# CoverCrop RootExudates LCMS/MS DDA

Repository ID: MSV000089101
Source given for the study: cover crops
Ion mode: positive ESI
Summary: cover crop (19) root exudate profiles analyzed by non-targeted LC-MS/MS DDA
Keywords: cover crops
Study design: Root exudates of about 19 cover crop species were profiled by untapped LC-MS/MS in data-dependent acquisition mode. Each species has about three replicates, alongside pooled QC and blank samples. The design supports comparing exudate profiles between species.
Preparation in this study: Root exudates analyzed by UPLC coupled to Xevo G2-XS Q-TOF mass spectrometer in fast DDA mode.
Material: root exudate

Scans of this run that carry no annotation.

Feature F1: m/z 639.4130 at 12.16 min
(606.3947 1000)
(166.0919 537)
(606.8978 455)
(133.0810 356)
(144.0818 251)
(283.2712 227)
(249.1901 213)
(569.3235 213)
(188.0995 206)
(144.0724 184)
(519.8254 172)
(593.1580 172)
(594.4455 163)
(177.1142 157)
(523.6119 152)
(89.0690 146)
(402.9913 143)
(347.1706 140)
(196.1311 128)
(385.2609 122)
(103.0767 120)
(309.2088 120)
(371.2948 114)
(258.8272 105)
(622.6188 105)
(215.0810 102)
(314.2079 102)

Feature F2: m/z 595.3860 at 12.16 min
(144.0756 1000)
(299.2191 982)
(578.9642 532)
(563.1087 523)
(133.0868 504)
(85.1010 495)
(550.7935 477)
(562.3673 440)
(199.0941 431)
(103.0782 404)
(580.2778 394)
(204.0616 339)
(289.2200 330)
(523.3204 330)
(558.1082 321)
(479.2402 312)
(485.3626 312)

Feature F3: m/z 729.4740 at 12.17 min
(507.1862 1000)
(188.1062 874)
(629.4367 825)
(568.9209 633)
(628.4145 563)
(347.2171 517)
(609.3979 460)
(363.3141 414)
(252.1774 402)
(399.0620 402)
(434.9002 391)
(628.9072 379)
(684.7676 368)
(608.3703 356)
(386.3667 333)
(345.2497 322)
(558.9761 322)
(255.1631 310)
(304.8864 310)
(560.8359 310)
(606.3978 310)
(617.3959 310)
(650.9027 310)
(558.3356 299)
(613.3532 299)
(704.3925 299)
(350.1846 287)
(703.4631 287)

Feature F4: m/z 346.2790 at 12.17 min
(91.0553 1000)
(127.0955 101)
(305.2746 87)
(286.2054 84)
(319.1042 84)
(155.0970 75)
(192.0301 75)
(340.1941 75)
(109.1015 72)
(67.0591 69)
(172.0742 64)
(254.1059 64)
(305.2526 64)
(278.1143 61)
(122.0644 58)
(189.0818 58)
(216.8739 58)
(236.1104 58)
(265.1607 58)
(135.1059 55)
(150.1374 55)
(283.1629 52)
(287.1845 52)

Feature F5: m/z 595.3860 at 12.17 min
(595.3788 1000)
(89.0565 751)
(333.1848 651)
(562.8760 450)
(210.1107 376)
(159.8233 362)
(225.2667 302)
(265.1628 302)
(166.0650 295)
(471.3365 295)
(289.1651 289)
(177.1119 282)
(298.2168 282)
(348.1869 282)
(427.3126 260)
(592.8196 242)
(526.8557 228)

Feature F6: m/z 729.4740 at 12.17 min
(729.4690 1000)
(628.9175 90)
(628.4036 68)
(700.4758 47)
(233.1704 44)
(305.0808 33)
(291.2290 31)
(524.7277 28)
(563.3710 27)
(584.3941 27)
(646.4010 27)
(503.0295 25)
(327.1531 24)
(635.0774 24)
(686.5010 24)
(607.8806 23)
(304.1266 22)
(328.0997 22)
(565.3375 22)
(211.1481 19)
(541.3082 19)
(628.8274 19)
(485.2757 18)
(605.2670 18)
(715.1686 18)
(445.3235 17)
(632.3290 17)
(253.1182 17)

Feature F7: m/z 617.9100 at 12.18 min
(584.8790 1000)
(584.3933 924)
(584.3716 867)
(585.3868 349)
(583.9018 189)
(177.1101 176)
(144.0805 148)
(492.5219 132)
(89.0582 130)
(166.0923 122)
(422.2338 120)
(133.0891 99)
(585.3674 97)
(79.0592 92)
(222.1513 89)
(199.0891 76)
(355.1890 74)
(535.9619 71)

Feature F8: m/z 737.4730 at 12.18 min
(737.4630 1000)
(606.8988 616)
(548.7113 493)
(650.4164 300)
(628.9175 280)
(608.4055 270)
(358.9518 183)
(716.4598 183)
(89.0623 168)
(712.3934 168)
(617.0309 163)
(708.9768 163)
(133.1009 158)
(638.4005 158)
(584.3690 142)
(645.8883 142)
(667.9460 132)
(117.0922 122)
(231.1623 122)
(597.5001 122)
(636.6202 122)
(691.1650 122)
(461.2780 117)
(562.8554 117)
(606.3822 117)
(113.0383 112)
(272.2051 112)
(447.2763 112)

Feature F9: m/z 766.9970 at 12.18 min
(169.0854 1000)
(562.8867 904)
(678.4631 827)
(758.4558 750)
(744.1373 654)
(179.1238 635)
(733.9528 500)
(263.1781 481)
(625.2828 481)
(626.3409 462)
(626.3954 462)
(703.4825 462)
(727.3782 462)
(219.0913 423)
(561.2613 423)
(606.3768 423)
(733.4513 423)
(749.4805 423)
(285.1321 404)
(636.3879 404)
(647.7000 404)
(317.2055 385)
(700.9551 385)
(708.9516 385)
(323.1253 366)
(512.3387 366)
(561.8523 366)
(598.3329 366)

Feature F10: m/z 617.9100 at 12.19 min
(584.3864 1000)
(584.8819 359)
(585.3779 97)
(177.1147 76)
(583.8963 73)
(89.0617 64)
(89.0692 60)
(530.3667 51)
(232.1334 41)
(585.8974 38)
(278.2193 37)
(281.1871 35)
(339.3307 35)
(144.0761 33)
(481.3385 33)
(448.2327 31)

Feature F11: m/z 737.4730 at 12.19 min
(737.4707 1000)
(456.7683 209)
(283.2643 112)
(503.1702 83)
(680.9464 83)
(584.3901 81)
(684.5015 77)
(608.4108 76)
(715.9352 70)
(697.0864 68)
(233.1817 64)
(553.0723 58)
(599.4316 56)
(117.0867 52)
(637.4241 52)
(179.0860 50)
(568.9289 50)
(207.1443 48)
(429.2581 43)
(675.4651 43)
(324.3271 39)
(591.3740 39)

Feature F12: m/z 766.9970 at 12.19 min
(767.0067 1000)
(227.2144 62)
(584.4028 25)
(208.1412 20)
(377.1841 20)
(699.1164 20)
(570.3435 20)
(645.4127 20)
(607.4005 19)
(706.1278 19)
(562.8557 18)
(588.3518 18)
(606.3934 18)
(665.0969 18)
(755.3426 17)
(494.9206 16)
(599.3597 16)
(608.9156 16)
(666.4188 15)
(133.0878 15)
(174.1450 15)
(215.0899 15)
(219.1214 15)
(353.2213 15)
(365.1436 15)
(463.0930 15)
(499.2656 15)
(506.6715 15)

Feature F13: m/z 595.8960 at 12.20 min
(562.3704 1000)
(562.8704 823)
(211.1181 162)
(281.1983 120)
(563.3656 120)
(144.0744 118)
(230.1316 100)
(279.1750 68)
(582.0717 62)
(542.4412 61)
(303.7013 58)
(421.2433 55)
(554.3005 53)
(282.1957 49)
(436.9901 47)
(163.0175 44)
(99.1215 43)
(585.0009 43)

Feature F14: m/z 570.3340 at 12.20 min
(133.0856 1000)
(89.0603 651)
(133.0928 572)
(445.2895 432)
(541.3569 380)
(117.0882 376)
(563.3837 369)
(430.2754 363)
(146.0892 357)
(155.1022 328)
(227.2704 323)
(177.1154 317)
(540.8523 311)
(234.1851 276)
(134.0911 254)
(420.2633 242)
(462.3088 242)
(175.0988 213)
(199.1335 213)
(371.2318 213)
(407.2935 207)
(205.9725 190)
(124.0803 167)
(153.1214 167)
(279.1814 156)
(279.2126 150)

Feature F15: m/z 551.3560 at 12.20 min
(144.0856 1000)
(133.0869 922)
(144.0724 557)
(210.1143 448)
(71.0925 312)
(305.2377 266)
(333.1796 260)
(530.2969 198)
(89.0598 193)
(468.2961 193)
(166.1269 177)
(178.1137 172)
(409.7725 151)
(273.1816 146)
(411.3526 146)
(518.3340 146)

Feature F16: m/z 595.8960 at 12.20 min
(562.3754 1000)
(562.8773 647)
(562.3623 389)
(562.8519 322)
(563.3849 217)
(297.1869 135)
(281.1943 119)
(595.8943 109)
(229.1370 108)
(211.1117 96)
(81.0314 90)
(201.0722 84)
(305.1085 84)
(377.2119 83)
(578.5742 83)
(418.7265 79)
(282.1888 75)
(315.2037 75)
(253.1760 71)
(229.1228 70)
(212.1111 69)
(555.9888 67)
(117.0973 65)

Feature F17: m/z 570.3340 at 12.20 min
(570.3353 1000)
(133.0874 640)
(117.0955 568)
(540.3801 560)
(89.0624 397)
(124.0875 302)
(89.0556 214)
(541.3544 197)
(445.2906 189)
(447.2803 169)
(118.0919 165)
(309.2794 161)
(109.0927 153)
(300.1167 145)
(548.0269 145)
(58.0432 133)
(155.0969 121)
(175.1273 117)
(439.9423 117)
(108.0864 109)
(361.2957 109)
(211.1060 105)
(57.0346 101)
(97.0707 101)
(271.1019 101)
(271.2596 101)
(107.0675 97)
(199.1244 97)

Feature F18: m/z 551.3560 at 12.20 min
(521.8796 1000)
(133.0856 976)
(144.0746 770)
(518.3307 635)
(89.0622 619)
(377.2151 569)
(421.2577 524)
(383.1708 405)
(111.1249 397)
(193.0536 349)
(411.3080 333)
(177.1092 330)
(414.8307 325)
(422.2555 317)
(528.5414 310)
(419.2346 294)
(377.1993 288)
(384.2049 278)
(385.2877 270)
(332.2060 262)

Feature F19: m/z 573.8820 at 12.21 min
(540.3620 1000)
(540.8595 836)
(540.3488 444)
(417.3440 191)
(527.4483 188)
(226.9590 179)
(541.3777 170)
(375.2014 164)
(177.1102 130)
(541.3467 130)
(245.2020 123)
(133.0862 117)
(348.2609 114)
(455.3511 105)
(546.3610 105)
(569.3297 96)
(118.1051 89)
(195.0782 89)
(364.1714 83)
(243.9368 80)
(433.2486 80)
(135.1031 77)
(315.0977 77)

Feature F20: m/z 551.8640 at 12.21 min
(133.0922 1000)
(518.3375 609)
(518.8372 479)
(333.1794 361)
(382.3802 317)
(518.3538 304)
(177.1140 286)
(153.0621 267)
(247.1616 267)
(475.3266 249)
(518.8647 236)
(259.1368 224)
(133.0855 219)
(285.2860 211)
(149.1338 199)
(166.0915 187)
(375.1959 187)
(192.1143 180)
(472.2897 180)

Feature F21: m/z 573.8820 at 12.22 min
(540.3569 1000)
(540.8478 414)
(540.8658 370)
(541.3534 118)
(557.3898 104)
(507.2761 97)
(85.1052 95)
(389.9730 95)
(392.2746 95)
(89.0619 91)
(157.1013 89)
(258.8743 78)
(476.2739 78)
(403.2818 76)
(378.2112 74)
(501.3610 57)
(121.0944 55)
(532.3421 55)

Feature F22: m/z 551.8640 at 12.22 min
(518.8469 1000)
(518.3326 864)
(89.0625 646)
(511.3738 509)
(375.1962 491)
(188.1089 455)
(519.3419 455)
(383.1795 446)
(377.2254 373)
(517.3874 336)
(545.9926 336)
(89.0502 327)
(443.3040 309)
(91.0603 300)
(163.1197 300)
(403.7528 300)
(384.1947 282)
(96.0839 264)
(517.3586 264)
(133.0872 255)
(508.4001 255)
(439.3570 245)
(430.2944 236)
(185.0846 227)
(400.2825 227)
(515.3766 227)
(177.1089 218)
(207.1705 218)

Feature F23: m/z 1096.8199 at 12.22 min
(1080.7628 1000)
(1079.7739 773)
(1080.7994 716)
(315.1900 398)
(645.4645 386)
(1092.3903 386)
(1029.3018 375)
(221.1452 364)
(265.1737 352)
(118.0940 330)
(986.7159 295)
(219.1280 284)
(57.0721 273)
(178.1167 273)
(872.8632 273)
(644.8872 250)
(1089.6047 250)
(946.4879 227)
(980.4821 227)
(1019.3010 227)
(357.3283 216)
(601.3800 216)
(930.5201 216)
(1033.7893 216)
(89.0595 205)
(599.4730 205)

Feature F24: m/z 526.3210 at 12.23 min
(133.0863 1000)
(89.0624 446)
(69.0772 377)
(71.0915 328)
(485.3557 320)
(89.0555 211)
(485.3387 206)
(526.3250 201)
(177.1112 200)
(263.2122 191)
(134.0938 186)
(155.8482 176)
(81.0247 172)
(297.2787 172)
(245.0824 157)
(346.2852 142)
(263.1119 137)
(335.2281 137)
(155.0989 132)
(298.1937 132)
(162.0511 127)
(210.1451 127)
(336.1723 123)
(496.3305 123)
(80.0558 118)
(171.0033 118)
(234.1149 118)
(365.1040 118)

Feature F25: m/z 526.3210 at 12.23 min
(526.3248 1000)
(89.0603 554)
(133.0853 512)
(133.0931 307)
(177.1113 305)
(400.3165 247)
(496.8226 231)
(301.1359 215)
(177.1048 179)
(102.0661 175)
(504.3194 175)
(124.0797 171)
(431.3448 155)
(87.0405 151)
(135.0856 147)
(309.2682 139)
(503.9823 139)
(435.0745 135)
(284.1948 124)
(284.3091 124)
(117.0854 116)
(444.3199 112)
(498.2659 108)
(342.1067 100)
(487.8522 100)
(508.4480 100)
(146.0925 96)
(203.0469 96)

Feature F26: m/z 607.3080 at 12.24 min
(327.1425 1000)
(328.1458 101)
(296.2057 72)
(328.1636 40)

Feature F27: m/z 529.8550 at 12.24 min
(496.3316 1000)
(98.1045 161)
(449.2207 146)
(391.2412 123)
(89.0631 88)
(287.1610 88)
(466.2979 88)
(87.0443 79)
(186.1264 79)
(235.1706 79)
(245.1204 79)
(431.3428 79)
(490.3270 76)
(494.2153 76)
(131.0680 73)
(448.2070 73)
(161.1256 70)
(378.1939 70)
(447.7936 70)
(492.2898 70)
(133.0968 61)
(177.1075 61)
(289.3069 61)
(472.2373 61)
(489.2688 61)
(490.2256 61)
(525.2332 61)
(310.1714 58)

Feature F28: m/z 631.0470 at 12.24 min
(597.5694 1000)
(117.0942 568)
(281.2153 424)
(601.3719 347)
(331.2085 263)
(456.9044 246)
(151.0883 237)
(573.4270 237)
(612.5137 237)
(208.1183 229)
(576.3138 229)
(247.2433 220)
(250.0774 212)
(361.2639 212)
(460.9250 212)
(516.2280 212)
(528.0899 212)
(571.3920 212)
(189.1277 203)
(503.3376 195)
(177.1055 186)
(438.1621 186)
(439.6551 186)
(595.3702 186)

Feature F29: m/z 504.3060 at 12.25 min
(102.0765 1000)
(333.9744 601)
(102.0677 529)
(69.0725 475)
(451.1237 475)
(80.0522 395)
(71.0875 314)
(177.1009 296)
(475.2735 278)
(486.3143 269)
(292.9741 251)
(125.1383 224)
(161.0195 224)
(281.1939 224)
(426.0892 224)
(140.0754 215)
(151.1016 206)
(264.1279 206)
(278.2007 206)
(464.2665 206)
(488.2996 206)
(90.0661 197)
(245.1135 197)
(385.3234 188)
(465.2443 188)
(124.0800 179)
(301.1290 179)
(303.0464 179)

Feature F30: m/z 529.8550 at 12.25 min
(496.3403 1000)
(496.8279 271)
(496.3169 236)
(305.1757 189)
(201.0526 181)
(493.3166 164)
(199.0091 148)
(448.2188 136)
(311.1753 123)
(497.3420 120)
(281.0394 107)
(137.1330 103)
(321.1936 103)
(359.3018 103)
(481.2149 103)
(248.1047 99)
(305.2207 99)
(338.0283 99)
(489.2911 86)
(499.7604 86)
(236.1595 82)
(285.1208 82)
(375.7468 82)
(431.4077 82)
(497.3273 82)
(513.2786 82)
(528.0668 82)
(415.1410 78)

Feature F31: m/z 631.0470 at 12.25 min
(352.1591 1000)
(117.0956 923)
(625.8560 760)
(591.8870 696)
(117.0901 652)
(605.6557 630)
(175.1311 576)
(297.1931 402)
(345.9955 391)
(186.1287 359)
(612.6429 337)
(59.0488 304)
(239.1316 304)
(281.2016 283)
(361.0532 283)
(459.2874 283)
(515.3796 283)
(255.2188 272)
(572.2747 272)
(186.1196 261)
(307.0899 261)
(487.3422 261)

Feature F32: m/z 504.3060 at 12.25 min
(102.0711 1000)
(177.1272 522)
(133.0842 395)
(113.1378 287)
(155.0970 287)
(385.7000 287)
(306.2843 268)
(464.1943 261)
(504.3072 261)
(397.2112 229)
(306.2676 217)
(236.0547 210)
(475.3318 210)
(487.3477 198)
(173.1363 191)
(80.0551 178)
(463.2020 166)
(122.1002 159)
(170.9592 159)
(336.1745 159)
(249.1467 153)
(268.1655 153)
(463.3127 153)
(463.3560 153)
(462.2635 140)
(463.1840 140)
(135.0790 134)
(146.0937 134)

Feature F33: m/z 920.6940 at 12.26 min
(920.6892 1000)
(903.6646 218)
(904.6606 85)
(133.0870 55)
(175.0990 28)
(313.3139 25)
(177.1077 23)
(529.3280 19)
(89.0629 19)
(707.4984 19)
(177.1177 17)
(683.8785 15)
(357.3416 14)
(357.3293 14)
(131.0689 12)
(401.3618 12)
(225.2568 11)
(314.3117 11)
(117.0882 10)
(87.0460 10)
(539.1454 10)
(85.1073 10)
(100.1112 10)
(598.8113 10)
(837.6164 10)
(904.6182 10)
(478.5673 8)
(358.3383 8)

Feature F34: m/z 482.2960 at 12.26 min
(89.0601 1000)
(133.0877 712)
(441.2911 712)
(465.3938 658)
(177.1095 576)
(117.0893 562)
(343.1562 534)
(441.3156 507)
(445.3760 342)
(157.1197 329)
(125.0962 315)
(211.1220 315)
(285.1816 315)
(441.3321 315)
(80.9513 301)
(183.0688 301)
(391.2538 301)
(283.1754 288)
(309.2839 288)
(262.9647 274)
(295.0874 274)
(400.1818 274)
(453.8041 274)
(461.3019 274)
(482.3015 274)
(131.0699 260)
(162.0992 260)
(165.0719 260)

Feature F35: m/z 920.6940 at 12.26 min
(920.6882 1000)
(903.6590 167)
(133.0863 109)
(904.6690 93)
(357.3425 46)
(177.1147 31)
(177.1058 25)
(265.1746 23)
(679.4188 23)
(89.0614 19)
(313.3065 18)
(221.1436 15)
(701.7825 14)
(221.1324 14)
(309.1895 14)
(357.0930 13)
(125.1411 12)
(353.2237 12)
(679.4531 12)
(903.4159 12)
(485.2948 11)
(754.5623 11)
(904.6182 11)
(489.4064 11)
(117.0915 10)
(322.2273 10)
(486.3080 10)
(683.5475 10)

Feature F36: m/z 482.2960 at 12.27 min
(89.0619 1000)
(133.0871 850)
(441.2957 797)
(413.3363 690)
(73.0369 530)
(247.0366 360)
(441.3364 330)
(116.0822 300)
(200.1283 300)
(239.1555 280)
(227.1375 270)
(300.1904 270)
(359.1508 260)
(343.1420 252)
(135.1126 250)
(225.0983 250)
(268.1650 250)
(93.0712 240)
(96.0137 240)
(102.0675 240)
(441.3142 233)
(128.0660 220)
(465.3217 220)
(100.1129 210)
(109.0998 210)
(173.1374 210)
(409.2868 210)
(407.3367 200)

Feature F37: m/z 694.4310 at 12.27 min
(311.2999 1000)
(309.2784 884)
(686.9540 721)
(311.2860 691)
(175.1422 508)
(512.3915 416)
(356.1626 396)
(272.1862 366)
(305.2004 355)
(191.1360 335)
(133.0880 294)
(337.3008 284)
(287.1498 274)
(396.3032 274)
(312.2907 264)
(301.1766 254)
(309.0835 254)
(108.0861 244)
(467.2892 244)
(284.2643 234)
(398.3642 234)
(691.5119 234)
(259.1544 223)
(681.2174 223)
(681.4552 223)
(311.1180 213)

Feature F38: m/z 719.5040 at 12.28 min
(218.1600 1000)
(510.6955 461)
(244.1715 428)
(431.2642 418)
(701.1677 373)
(266.1812 363)
(435.2534 363)
(458.9715 363)
(447.3947 352)
(629.0110 341)
(103.0756 319)
(392.3167 319)
(133.0878 308)
(451.2246 308)
(463.2072 308)
(678.4465 297)
(535.3676 286)
(159.1339 275)
(304.2009 275)
(474.2895 275)
(538.3229 275)
(637.3903 275)
(151.0829 264)
(157.0967 264)
(185.1126 264)
(191.1426 264)
(301.0671 264)
(460.2791 264)

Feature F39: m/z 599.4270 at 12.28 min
(318.1375 1000)
(564.5005 1000)
(133.0901 869)
(465.0764 848)
(333.2840 782)
(444.2868 717)
(484.4337 717)
(581.0294 717)
(553.3541 652)
(583.3721 652)
(89.0590 630)
(59.0452 608)
(309.2834 587)
(278.1618 565)
(474.3188 565)
(213.1173 544)
(237.1613 522)
(351.2637 522)
(504.4435 522)
(288.7029 500)
(555.1250 500)
(564.2792 478)
(290.0916 456)
(457.1554 456)
(177.1081 435)
(294.1838 435)
(401.2504 435)

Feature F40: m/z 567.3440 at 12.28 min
(133.0875 1000)
(431.9940 691)
(222.1540 679)
(247.1351 593)
(117.0971 531)
(545.3677 457)
(199.1182 444)
(373.4572 432)
(531.4202 432)
(535.8417 407)
(377.2732 370)
(346.2726 358)
(471.2107 358)
(371.2752 346)
(486.9970 346)
(549.4044 346)
(188.9935 309)
(403.2796 309)
(520.9937 309)
(89.0611 296)
(486.2788 296)
(495.1985 296)
(522.1913 296)
(277.1779 284)
(279.2185 284)
(214.0347 272)
(297.1871 272)
(241.1972 259)

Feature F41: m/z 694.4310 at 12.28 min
(311.3022 1000)
(590.4272 827)
(599.9178 788)
(204.1521 643)
(418.7661 564)
(309.2794 551)
(117.0872 538)
(315.1968 486)
(59.0478 394)
(281.1997 394)
(256.8196 381)
(298.1802 328)
(632.3464 328)
(289.2006 315)
(372.1709 302)
(542.3954 302)
(442.3582 289)
(630.6336 289)
(654.3342 289)
(650.4276 276)

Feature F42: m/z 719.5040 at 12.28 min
(719.5057 1000)
(178.1220 104)
(427.2276 90)
(705.8813 86)
(193.1452 77)
(505.3450 72)
(595.8362 72)
(578.5174 67)
(173.1545 59)
(677.4427 51)
(149.0589 49)
(518.3577 49)
(546.3036 47)
(263.1638 46)
(313.1689 44)
(445.2345 42)
(494.1490 42)
(229.1375 41)
(276.1758 41)
(437.1191 41)
(557.2525 41)
(604.6919 41)
(661.5096 41)
(157.1024 39)
(571.8454 39)
(679.4821 37)
(659.5453 36)
(285.8604 34)

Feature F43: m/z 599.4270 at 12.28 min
(147.1059 1000)
(455.3709 845)
(149.0218 822)
(141.0936 800)
(295.1949 800)
(295.1728 711)
(415.2692 711)
(381.2419 689)
(430.2777 622)
(177.1137 578)
(430.2619 578)
(175.1363 555)
(220.0363 555)
(519.0397 555)
(261.1888 534)
(277.1676 534)
(482.1837 534)
(546.4332 534)
(559.2631 534)
(446.8957 511)
(483.3163 511)
(563.2143 511)
(265.0503 489)
(434.7657 489)

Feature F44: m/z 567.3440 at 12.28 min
(277.1748 1000)
(327.1570 707)
(531.4039 555)
(550.3920 446)
(277.1662 367)
(377.0828 348)
(312.0957 326)
(508.0053 326)
(191.1441 305)
(187.0845 272)
(291.0665 261)
(400.2397 250)
(536.8504 250)
(232.0530 239)
(265.1940 239)
(280.9671 228)
(319.1739 228)
(431.7709 228)
(531.4236 228)
(161.9320 217)
(425.2359 217)
(439.2760 217)
(503.9703 217)
(504.3566 217)
(563.3834 217)

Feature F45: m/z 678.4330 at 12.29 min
(225.1325 1000)
(210.1630 926)
(481.3076 868)
(295.1853 794)
(249.1859 764)
(261.2120 735)
(219.1402 720)
(481.4072 676)
(491.5709 573)
(590.8924 573)
(255.1673 559)
(247.2024 544)
(417.2728 529)
(627.4038 514)
(475.3128 500)
(81.0678 426)
(161.1116 426)
(208.1445 412)
(291.2192 412)
(295.2279 412)
(117.0727 397)
(193.0831 382)
(283.8413 382)
(665.7010 382)
(395.1024 368)
(481.1887 368)
(111.0637 353)

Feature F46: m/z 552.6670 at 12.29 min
(112.0780 1000)
(506.4092 976)
(281.1498 878)
(436.3858 878)
(543.5029 732)
(176.1251 707)
(197.0934 683)
(194.1153 658)
(227.1017 658)
(397.2528 658)
(455.2692 658)
(535.3832 634)
(412.2796 610)
(212.9907 586)
(133.0903 561)
(471.2982 561)
(424.3176 537)
(95.0146 512)
(177.1184 512)
(100.0351 488)
(231.0810 488)
(434.1100 488)

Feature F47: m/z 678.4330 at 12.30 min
(341.3240 1000)
(636.3721 1000)
(288.7022 966)
(209.1333 879)
(490.3265 845)
(375.1235 759)
(201.1266 741)
(555.1670 690)
(602.3013 638)
(343.2188 604)
(636.0855 569)
(615.3400 552)
(357.0764 535)
(423.2641 500)
(432.9627 483)
(309.2839 466)
(319.2458 466)
(620.3899 466)
(125.0993 448)
(532.1568 448)
(638.7560 448)
(452.2774 431)
(134.0781 414)
(177.1089 414)
(275.1633 414)
(281.8492 414)
(502.1228 414)
(330.0282 397)

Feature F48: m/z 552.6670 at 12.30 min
(369.2193 1000)
(231.0693 677)
(271.1976 597)
(240.0642 484)
(174.9928 468)
(253.2070 468)
(410.4079 435)
(399.2918 419)
(436.3417 387)
(513.3273 387)
(232.9877 371)
(281.1912 371)
(343.2488 371)
(383.1686 371)
(124.0754 355)
(240.1684 355)
(380.3475 355)
(429.2688 339)
(174.1191 323)
(175.1303 323)
(295.2163 323)
(384.1957 323)
(411.3952 323)
(488.3160 323)
(195.1423 306)
(324.0931 306)
(333.3220 306)

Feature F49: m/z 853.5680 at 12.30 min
(853.5653 1000)
(471.2414 27)
(179.1505 19)
(769.5105 16)
(518.5621 13)
(845.9547 12)
(714.5901 10)
(281.1963 10)
(295.1653 10)
(539.1902 10)
(593.2925 10)
(819.0475 10)
(676.9399 9)
(472.2469 8)
(627.5228 8)
(679.1970 8)
(404.1922 8)
(618.5398 8)
(759.0209 8)

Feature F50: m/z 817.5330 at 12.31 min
(817.5389 1000)
(137.1156 20)
(429.3522 18)
(772.6198 18)
(702.4427 17)
(675.1634 13)
(669.9114 13)
(297.8358 12)
(365.2535 12)
(417.2311 11)
(211.1151 11)
(133.0926 10)
(486.2458 10)
(647.6304 10)
(400.1516 9)
(548.8458 9)
(636.4113 9)
(139.1128 9)
(178.1123 9)
(222.1370 9)
(291.0000 9)
(133.0856 8)
(725.4467 8)
(630.3286 8)
(775.5798 8)
(610.5867 8)
(734.4123 8)
(211.0976 7)

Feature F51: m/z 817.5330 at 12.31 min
(817.5397 1000)
(749.5574 51)
(201.1436 27)
(765.4239 27)
(796.4918 26)
(801.0051 26)
(99.1141 25)
(760.4664 22)
(415.1792 21)
(594.1973 19)
(541.4039 17)
(227.1581 16)
(659.3101 16)
(725.5910 16)
(482.3263 14)
(523.6620 14)
(177.1112 13)
(778.4894 13)
(418.2934 13)
(657.8038 13)
(773.2060 13)
(133.0838 12)
(174.0859 12)
(219.1498 12)
(522.2482 12)
(265.1640 12)
(369.3010 11)
(475.2193 11)
